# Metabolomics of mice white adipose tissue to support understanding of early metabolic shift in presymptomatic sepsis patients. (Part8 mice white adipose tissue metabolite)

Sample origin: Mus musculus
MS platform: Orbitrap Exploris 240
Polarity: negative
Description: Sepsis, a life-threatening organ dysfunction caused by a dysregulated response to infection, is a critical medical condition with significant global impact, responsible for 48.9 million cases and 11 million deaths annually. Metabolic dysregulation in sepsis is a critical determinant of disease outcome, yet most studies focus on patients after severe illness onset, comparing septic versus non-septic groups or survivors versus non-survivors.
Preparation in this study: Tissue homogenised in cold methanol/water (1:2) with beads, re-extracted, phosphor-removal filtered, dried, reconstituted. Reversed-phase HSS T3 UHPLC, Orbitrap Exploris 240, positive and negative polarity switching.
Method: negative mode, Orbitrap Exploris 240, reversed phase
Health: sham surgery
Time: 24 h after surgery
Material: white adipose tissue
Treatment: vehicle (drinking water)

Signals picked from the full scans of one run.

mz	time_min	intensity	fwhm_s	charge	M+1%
123.878	1.79	8.9e4	41	-	-
455.787	1.79	3.8e4	34	-	-
227.901	1.79	3.5e4	38	-	-
416.797	1.80	3.2e4	51	-	-
254.982	1.81	6.2e4	3	-	-
322.045	1.82	3.4e4	3	-	-
231.871	1.83	8.3e4	49	-	-
328.828	1.83	3.6e4	17	-	-
326.830	1.84	8.9e4	17	-	-
482.791	1.84	4.3e4	23	-	-
334.864	1.84	2.7e4	27	-	-
285.909	1.85	3.7e4	44	-	-
316.801	1.85	3.4e4	15	-	-
554.720	1.85	2.6e4	25	-	-
453.786	1.86	6.4e4	40	1	19
246.965	1.86	3.3e4	41	-	-
323.029	1.89	8.8e4	3	-	-
263.866	1.89	4.0e4	38	-	-
484.789	1.89	3.5e4	32	-	-
100.953	1.89	3.0e4	23	-	-
189.858	1.90	4.5e4	15	-	-
297.827	1.90	3.4e4	41	-	-
177.957	1.90	2.8e4	23	-	-
275.880	1.91	4.3e4	49	-	-
185.845	1.92	4.0e4	15	-	-
242.852	1.92	2.7e4	18	-	-
187.861	1.93	6.8e4	17	-	-
238.858	1.93	3.6e4	17	-	-
338.859	1.94	6.5e4	50	-	-
320.886	1.98	3.7e4	48	-	-
317.937	1.98	3.4e4	4	-	-
221.947	2.01	4.7e4	26	-	-
133.907	2.03	9.3e4	5	-	-
165.844	2.03	7.8e4	31	-	-
283.856	2.03	6.1e4	39	-	-
145.881	2.03	5.6e4	31	-	-
171.879	2.03	4.5e4	30	-	-
211.918	2.03	3.5e4	18	-	-
119.908	2.03	2.7e4	7	-	-
242.887	2.04	4.9e4	38	-	-
232.859	2.04	2.6e4	22	-	-
201.957	2.09	1.2e5	4	-	-
259.910	2.09	1.1e5	5	-	-
157.968	2.09	8.0e4	4	-	-
422.896	2.09	6.5e4	4	-	-
225.915	2.09	5.8e4	5	-	-
537.809	2.09	4.2e4	4	1	33
217.883	2.09	3.3e4	5	-	-
175.942	2.09	3.1e4	9	-	-
233.947	2.10	1.3e5	5	-	-
260.909	2.10	1.3e5	5	-	-
346.880	2.10	1.1e5	3	-	-
227.937	2.10	9.8e4	3	-	-
256.911	2.10	9.7e4	5	-	-
178.920	2.10	9.3e4	4	-	-
169.899	2.10	9.1e4	5	-	-
188.949	2.10	7.1e4	5	-	-
244.968	2.10	7.1e4	3	-	-
334.880	2.10	7.1e4	5	-	-
261.910	2.10	7.0e4	5	-	-
377.898	2.10	6.8e4	3	-	-
264.912	2.10	6.8e4	5	-	-
155.952	2.10	6.7e4	3	-	-
186.046	2.10	6.6e4	3	-	-
420.916	2.10	6.2e4	3	-	-
229.952	2.10	6.2e4	3	-	-
258.909	2.10	5.9e4	5	-	-
187.978	2.10	4.9e4	3	-	-
172.947	2.10	4.8e4	5	-	-
241.974	2.10	4.8e4	3	-	-
189.957	2.10	4.7e4	5	-	-
99.926	2.10	4.7e4	5	-	-
144.959	2.10	4.7e4	4	-	-
412.867	2.10	4.6e4	4	-	-
332.900	2.10	4.3e4	3	-	-
367.869	2.10	4.2e4	3	-	-
183.947	2.10	4.0e4	3	-	-
392.886	2.10	3.8e4	3	-	-
273.900	2.10	3.8e4	4	-	-
196.957	2.10	3.6e4	5	-	-
336.879	2.10	3.4e4	5	-	-
115.021	2.10	3.4e4	4	-	-
204.993	2.10	3.2e4	4	-	-
127.957	2.10	3.1e4	3	-	-
143.952	2.10	3.1e4	5	-	-
169.952	2.10	2.9e4	3	-	-
218.919	2.10	2.8e4	4	-	-
180.917	2.10	2.8e4	3	-	-
299.919	2.10	2.7e4	10	-	-
185.962	2.10	2.6e4	3	-	-
379.877	2.12	8.8e4	7	1	12
179.928	2.12	5.9e4	5	-	-
350.875	2.13	3.6e4	6	-	-
369.848	2.14	6.6e4	7	-	-
344.866	2.18	5.8e4	57	-	-
133.907	2.19	8.2e4	6	-	-
189.871	2.23	1.3e5	111	-	-
102.934	2.29	8.2e4	8	-	-
463.794	2.29	5.4e4	110	-	-
145.881	2.30	6.7e4	111	-	-
155.910	2.31	5.4e4	112	-	-
199.805	2.31	4.9e4	58	-	-
285.853	2.31	4.6e4	43	-	-
126.874	2.33	4.4e4	110	-	-
133.907	2.35	1.1e5	5	-	-
173.926	2.36	1.1e5	14	-	-
102.934	2.36	7.5e4	14	-	-
242.887	2.36	7.3e4	111	-	-
218.868	2.36	3.1e4	60	-	-
115.921	2.36	2.7e4	5	-	-
255.861	2.36	2.6e4	14	-	-
213.873	2.38	1.2e5	111	-	-
144.923	2.38	9.1e4	74	1	14
165.844	2.38	7.7e4	92	-	-
119.907	2.38	6.8e4	5	-	-
216.871	2.39	3.7e4	26	-	-
461.795	2.43	4.3e4	65	-	-
265.851	2.46	5.0e4	112	-	-
164.836	2.47	7.0e4	13	-	-
267.848	2.47	3.9e4	85	-	-
358.988	2.47	2.7e4	4	-	-
111.020	2.49	3.8e4	10	-	-
223.839	2.49	2.8e4	30	-	-
238.875	2.57	1.4e5	109	-	-
171.879	2.57	5.2e4	109	-	-
159.860	2.57	3.9e4	94	-	-
295.882	2.57	3.7e4	106	-	-
228.846	2.59	6.8e4	108	-	-
230.843	2.59	5.6e4	91	-	-
262.929	2.62	4.0e4	4	-	-
128.035	2.62	3.9e4	4	-	-
252.900	2.62	3.3e4	4	-	-
267.887	2.64	3.3e4	37	-	-
224.921	2.65	2.9e4	115	-	-
133.907	2.66	1.1e5	21	-	-
173.876	2.66	3.5e4	91	-	-
102.934	2.74	7.4e4	12	-	-
293.885	2.76	1.0e5	111	-	-
119.907	2.76	4.9e4	4	-	-
143.884	2.78	9.6e4	111	-	-
283.856	2.78	7.2e4	93	-	-
177.845	2.78	3.4e4	47	-	-
102.933	2.80	7.7e4	5	-	-
316.801	2.85	2.7e4	13	-	-
136.902	2.86	4.6e4	113	-	-
216.870	2.88	4.3e4	27	-	-
244.884	2.88	2.6e4	22	-	-
157.863	2.92	5.5e4	108	-	-
228.897	2.97	2.8e4	20	-	-
171.904	2.97	2.7e4	83	-	-
220.909	3.05	6.7e4	111	-	-
216.871	3.05	3.5e4	16	-	-
163.897	3.05	2.6e4	6	-	-
119.908	3.06	4.7e4	7	-	-
203.844	3.06	3.7e4	43	-	-
455.787	3.07	4.0e4	111	-	-
102.934	3.15	8.1e4	11	-	-
453.786	3.17	7.0e4	111	-	-
611.718	3.18	4.3e4	91	-	-
133.907	3.20	1.1e5	21	-	-
91.912	3.20	9.0e4	114	-	-
169.907	3.20	7.2e4	112	-	-
119.908	3.20	6.1e4	3	-	-
134.895	3.20	2.8e4	4	-	-
101.934	3.20	2.7e4	4	-	-
218.869	3.21	2.7e4	4	-	-
119.908	3.29	4.8e4	4	-	-
216.870	3.29	3.4e4	13	-	-
265.890	3.30	9.0e4	108	-	-
85.947	3.30	7.0e4	10	-	-
210.879	3.30	5.5e4	44	-	-
242.078	3.30	3.6e4	5	-	-
240.872	3.31	4.9e4	111	-	-
102.934	3.36	8.4e4	13	-	-
232.859	3.40	2.9e4	48	-	-
342.825	3.41	2.6e4	107	-	-
102.934	3.45	7.7e4	7	-	-
217.871	3.46	3.1e4	23	-	-
123.878	3.48	1.1e5	109	-	-
133.907	3.52	1.1e5	7	-	-
216.871	3.52	3.2e4	11	-	-
208.935	3.52	2.8e4	47	-	-
216.870	3.54	3.3e4	26	-	-
117.929	3.56	3.0e4	46	-	-
556.720	3.61	2.8e4	27	-	-
102.934	3.62	8.6e4	7	-	-
145.941	3.62	5.2e4	36	-	-
133.907	3.65	1.1e5	13	-	-
500.785	3.69	4.8e4	90	-	-
130.936	3.69	3.1e4	6	-	-
215.905	3.69	2.9e4	48	-	-
102.934	3.70	7.9e4	10	-	-
498.785	3.70	6.1e4	111	-	-
496.790	3.70	5.5e4	112	-	-
195.907	3.70	3.8e4	112	-	-
161.926	3.70	3.3e4	114	-	-
511.793	3.71	1.4e5	113	-	-
656.715	3.71	1.3e5	83	1	25
465.787	3.71	1.2e5	114	-	-
482.790	3.71	4.5e4	58	-	-
